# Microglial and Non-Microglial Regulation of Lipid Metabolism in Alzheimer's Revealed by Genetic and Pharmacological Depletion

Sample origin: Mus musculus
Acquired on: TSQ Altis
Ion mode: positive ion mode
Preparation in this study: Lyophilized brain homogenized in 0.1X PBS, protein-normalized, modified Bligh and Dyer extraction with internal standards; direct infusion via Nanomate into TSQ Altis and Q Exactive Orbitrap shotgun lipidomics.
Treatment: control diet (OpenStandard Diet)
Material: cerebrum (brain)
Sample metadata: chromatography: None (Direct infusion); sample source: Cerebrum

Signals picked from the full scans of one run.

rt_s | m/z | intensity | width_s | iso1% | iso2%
733 | 933.3 | 6.3e4 | 10 | - | -
733 | 660.4 | 6.2e4 | 12 | - | -
733 | 989.0 | 5.9e4 | 17 | - | -
733 | 979.3 | 5.6e4 | 14 | - | -
733 | 936.9 | 5.6e4 | 10 | - | -
733 | 878.1 | 5.2e4 | 15 | - | -
734 | 824.4 | 1.3e5 | 15 | - | -
734 | 527.6 | 1.1e5 | 17 | - | -
734 | 616.5 | 1.0e5 | 11 | - | -
734 | 718.2 | 1.0e5 | 13 | - | -
734 | 590.9 | 7.9e4 | 12 | - | -
734 | 637.1 | 7.1e4 | 12 | - | -
734 | 659.8 | 6.7e4 | 12 | - | -
734 | 875.3 | 5.8e4 | 14 | - | -
734 | 610.6 | 5.6e4 | 21 | - | -
734 | 556.8 | 5.5e4 | 10 | - | -
734 | 646.3 | 5.4e4 | 13 | - | -
734 | 958.0 | 5.3e4 | 7 | - | -
734 | 880.9 | 5.3e4 | 9 | - | -
734 | 503.9 | 5.1e4 | 7 | - | -
734 | 933.8 | 5.1e4 | 16 | - | -
734 | 997.5 | 4.9e4 | 15 | - | -
735 | 699.9 | 1.0e5 | 11 | - | -
735 | 821.2 | 8.9e4 | 11 | - | -
735 | 911.5 | 8.2e4 | 15 | - | -
735 | 944.0 | 6.8e4 | 20 | - | -
735 | 564.7 | 6.4e4 | 11 | - | -
735 | 955.2 | 5.0e4 | 14 | - | -
735 | 927.9 | 4.0e4 | 12 | - | -
736 | 778.9 | 1.8e5 | 15 | - | -
736 | 776.9 | 1.6e5 | 6 | - | -
736 | 712.0 | 9.9e4 | 10 | - | -
736 | 830.8 | 9.7e4 | 7 | - | -
736 | 688.8 | 9.1e4 | 145 | - | -
736 | 597.1 | 8.4e4 | 8 | - | -
736 | 872.0 | 7.4e4 | 8 | - | -
736 | 934.7 | 6.9e4 | 150 | 77 | -
736 | 890.6 | 6.8e4 | 28 | - | -
736 | 874.8 | 6.7e4 | 15 | - | -
736 | 959.8 | 6.3e4 | 20 | - | -
